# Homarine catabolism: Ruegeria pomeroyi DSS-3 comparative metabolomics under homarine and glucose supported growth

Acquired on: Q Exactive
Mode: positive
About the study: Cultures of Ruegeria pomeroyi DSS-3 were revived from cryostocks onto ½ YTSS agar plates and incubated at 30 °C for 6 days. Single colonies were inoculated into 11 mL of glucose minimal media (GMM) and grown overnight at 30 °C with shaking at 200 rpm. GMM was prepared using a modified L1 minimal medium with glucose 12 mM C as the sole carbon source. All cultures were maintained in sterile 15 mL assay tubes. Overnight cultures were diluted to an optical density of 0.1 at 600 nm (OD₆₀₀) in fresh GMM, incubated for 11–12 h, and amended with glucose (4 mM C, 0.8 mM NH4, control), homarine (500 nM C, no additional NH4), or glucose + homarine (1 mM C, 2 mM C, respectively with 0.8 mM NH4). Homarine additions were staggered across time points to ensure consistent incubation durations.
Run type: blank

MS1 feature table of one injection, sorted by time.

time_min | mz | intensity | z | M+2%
12.50 | 100.0761 | 1.1e5 | - | -
12.50 | 112.0621 | 4.9e4 | - | -
12.50 | 378.8623 | 1.9e4 | - | -
12.50 | 120.0558 | 1.6e4 | - | -
12.52 | 124.0759 | 1.8e4 | - | -
12.54 | 106.0529 | 2.0e4 | - | -
12.54 | 338.8699 | 1.7e4 | - | -
12.55 | 114.5586 | 1.7e4 | - | -
12.57 | 100.0874 | 1.5e4 | - | -
12.58 | 105.0427 | 8.5e4 | - | -
12.58 | 93.0453 | 2.5e4 | - | -
12.58 | 162.9844 | 1.5e4 | - | -
12.60 | 75.0560 | 1.1e5 | - | -
12.60 | 252.0455 | 2.3e4 | - | -
12.60 | 150.1026 | 1.6e4 | - | -
12.65 | 398.1242 | 1.8e4 | - | -
12.65 | 172.1526 | 1.5e4 | - | -
12.66 | 483.1105 | 3.7e4 | - | -
12.66 | 573.0800 | 2.4e4 | - | -
12.66 | 277.0976 | 2.1e4 | - | -
12.66 | 256.2271 | 1.9e4 | - | -
12.66 | 495.1162 | 1.5e4 | - | -
12.68 | 94.0456 | 1.0e5 | - | -
12.68 | 433.1028 | 3.7e4 | - | -
12.68 | 140.0374 | 2.2e4 | - | -
12.68 | 477.1039 | 2.1e4 | - | -
12.68 | 415.1016 | 1.6e4 | - | -
12.68 | 730.2964 | 1.4e4 | - | -
12.70 | 393.1196 | 1.4e5 | - | -
12.70 | 371.1868 | 9.4e4 | - | -
12.70 | 136.9709 | 3.7e4 | - | -
12.70 | 138.9688 | 2.9e4 | - | -
12.70 | 375.1390 | 1.5e4 | - | -
12.71 | 417.1255 | 6.9e4 | - | -
12.71 | 434.1372 | 6.3e4 | - | -
12.71 | 731.3022 | 6.0e4 | - | -
12.71 | 726.3461 | 2.2e4 | - | -
12.71 | 337.1532 | 1.7e4 | - | -
12.71 | 134.0966 | 1.6e4 | - | -
12.73 | 88.0763 | 1.3e5 | - | -
12.73 | 399.1276 | 1.1e5 | - | -
12.73 | 461.1284 | 8.4e4 | - | -
12.73 | 91.0508 | 4.9e4 | - | -
12.73 | 588.2336 | 3.2e4 | - | -
12.73 | 460.1248 | 1.7e4 | - | -
12.73 | 435.1042 | 1.7e4 | - | -
12.73 | 595.0617 | 1.7e4 | - | -
12.73 | 417.1561 | 1.6e4 | - | -
12.74 | 418.1595 | 9.4e4 | 1 | 17
12.74 | 141.0004 | 7.1e4 | - | -
12.74 | 115.1233 | 4.8e4 | - | -
12.74 | 374.1945 | 2.2e4 | - | -
12.74 | 439.1073 | 2.2e4 | - | -
12.74 | 392.1159 | 1.9e4 | - | -
12.74 | 179.0352 | 1.8e4 | - | -
12.74 | 154.0862 | 1.5e4 | - | -
12.74 | 355.3681 | 1.5e4 | - | -
12.92 | 436.8529 | 1.7e4 | - | -
12.92 | 146.9256 | 1.5e4 | - | -
12.92 | 359.9098 | 1.5e4 | - | -
12.94 | 337.9276 | 1.5e4 | - | -
12.95 | 198.9496 | 3.9e4 | - | -
12.97 | 364.8806 | 1.8e4 | - | -
12.99 | 298.9088 | 5.6e4 | - | -
12.99 | 258.9163 | 2.7e4 | - | -
12.99 | 178.9927 | 2.4e4 | - | -
12.99 | 286.2488 | 2.4e4 | - | -
12.99 | 277.9609 | 2.1e4 | - | -
13.00 | 122.0065 | 1.3e5 | - | -
13.00 | 276.9270 | 1.6e4 | - | -
13.00 | 322.9102 | 1.4e4 | - | -
13.02 | 62.9825 | 1.4e5 | - | -
13.02 | 86.0606 | 9.4e4 | - | -
13.02 | 218.9364 | 5.9e4 | - | -
13.02 | 302.9742 | 2.0e4 | - | -
13.02 | 316.9534 | 1.8e4 | - | -
13.04 | 138.0913 | 6.7e4 | - | -
13.04 | 299.9428 | 6.2e4 | - | -
13.04 | 111.0668 | 2.4e4 | - | -
13.05 | 234.9178 | 3.3e4 | - | -
13.05 | 87.0923 | 1.7e4 | - | -
13.05 | 212.9860 | 1.7e4 | - | -
13.05 | 300.9061 | 1.5e4 | - | -
13.08 | 60.0582 | 1.6e5 | - | -
13.08 | 378.8624 | 1.8e4 | - | -
13.08 | 120.0558 | 1.7e4 | - | -
13.08 | 274.0570 | 1.5e4 | - | -
13.12 | 167.0678 | 1.7e4 | - | -
13.13 | 140.9591 | 4.5e4 | - | -
13.13 | 240.9183 | 2.4e4 | - | -
13.13 | 292.9082 | 1.5e4 | - | -
13.15 | 144.9275 | 1.4e5 | - | -
13.15 | 163.0329 | 7.1e4 | - | -
13.15 | 78.9563 | 4.9e4 | - | -
13.15 | 168.9460 | 4.7e4 | - | -
13.15 | 300.9432 | 1.8e4 | - | -
13.20 | 176.1394 | 4.4e4 | - | -
13.20 | 161.9988 | 3.0e4 | - | -
13.20 | 300.8850 | 2.9e4 | - | -
13.20 | 268.8933 | 1.9e4 | - | -
